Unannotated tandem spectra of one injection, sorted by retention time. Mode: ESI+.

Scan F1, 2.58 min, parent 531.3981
peaks:
  529.2664: 20
  405.2807: 18
  315.1595: 18
  291.2198: 21
  267.1562: 20
  261.1091: 29
  233.1763: 40
  175.1356: 35
  173.1531: 51
  117.0916: 100
  115.1303: 20
  115.1124: 60
  115.0770: 26
  106.0047: 19

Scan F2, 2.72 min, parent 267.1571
peaks:
  267.1577: 100
  265.1448: 3
  261.8143: 4
  249.1475: 9
  194.0770: 6
  187.1138: 4
  186.1414: 3
  186.1110: 11
  178.8577: 3
  172.1146: 3
  172.0957: 8
  161.0722: 3
  133.1066: 3
  113.9154: 4

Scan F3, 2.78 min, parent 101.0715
peaks:
  101.0704: 100
  88.0235: 59

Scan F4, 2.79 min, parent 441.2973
peaks:
  441.2980: 100
  439.4983: 21
  438.2743: 22
  423.3588: 19
  420.2700: 24
  410.3958: 18
  331.0761: 18
  330.9821: 21
  327.2274: 27
  325.1985: 18
  319.8499: 18
  233.0714: 32
  129.1069: 20
  101.0588: 23

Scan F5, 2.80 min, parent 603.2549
peaks:
  601.3566: 11
  367.1422: 9
  366.1451: 19
  365.1358: 100
  334.7690: 9
  272.6964: 12
  261.1130: 29
  231.1948: 12
  214.1527: 22
  185.1319: 11
  173.1512: 15
  117.0899: 8
  115.1128: 34
  81.0307: 15

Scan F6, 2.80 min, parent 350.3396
peaks:
  350.3374: 100
  321.3195: 54
  295.0819: 25
  289.2572: 26
  281.0887: 32
  266.1916: 29
  244.0967: 32
  230.1557: 31
  217.0844: 47
  171.1388: 28
  123.1191: 29
  121.1023: 29
  96.0907: 31
  77.1050: 30

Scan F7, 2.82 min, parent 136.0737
peaks:
  136.0765: 100
  109.0768: 18
  95.0567: 4
  94.0630: 29

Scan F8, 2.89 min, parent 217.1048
peaks:
  217.1038: 100
  197.1917: 13
  188.1406: 17
  172.9801: 20
  171.1077: 18
  169.9704: 20
  144.0987: 23
  141.1544: 18
  138.1004: 16
  130.0892: 15
  122.0911: 18
  90.9783: 14
  82.9395: 14
  80.9239: 17

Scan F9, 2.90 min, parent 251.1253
peaks:
  251.1240: 100
  235.1321: 21
  234.1544: 20
  234.0845: 25
  233.0453: 19
  207.1016: 24
  200.8322: 22
  190.9022: 23
  184.0128: 24
  180.1763: 23
  172.1000: 22
  150.0710: 30
  135.0843: 32
  131.0889: 17

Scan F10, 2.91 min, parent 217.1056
peaks:
  217.1067: 100
  183.0999: 13
  178.1302: 13
  177.1021: 14
  176.0902: 15
  174.0777: 9
  158.0848: 16
  151.0813: 11
  147.0639: 10
  144.0965: 15
  133.0793: 14
  123.0906: 12
  90.9784: 16
  80.9483: 13

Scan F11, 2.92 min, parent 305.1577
peaks:
  305.1589: 100
  303.1888: 12
  303.0936: 12
  285.2108: 11
  249.1425: 9
  246.2170: 15
  196.1130: 10
  194.9842: 12
  192.1434: 14
  187.1250: 11
  169.1215: 12
  169.0672: 10
  114.0599: 10
  106.9300: 10

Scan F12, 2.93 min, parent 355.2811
peaks:
  355.2805: 100
  353.3510: 22
  353.3130: 10
  337.3350: 11
  327.1519: 10
  295.1442: 10
  269.1060: 10
  209.0776: 11
  182.1781: 12
  148.9843: 12
  147.0589: 10
  143.0885: 14
  129.1001: 12
  83.0862: 10

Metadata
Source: Homo sapiens
MS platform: maXis (Bruker Daltonics maXis series)
Preparation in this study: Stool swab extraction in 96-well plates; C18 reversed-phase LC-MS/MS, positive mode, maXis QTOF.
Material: human stool
Project: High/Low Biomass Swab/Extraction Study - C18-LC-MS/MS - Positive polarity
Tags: HighBiomass, LowBiomass
Repository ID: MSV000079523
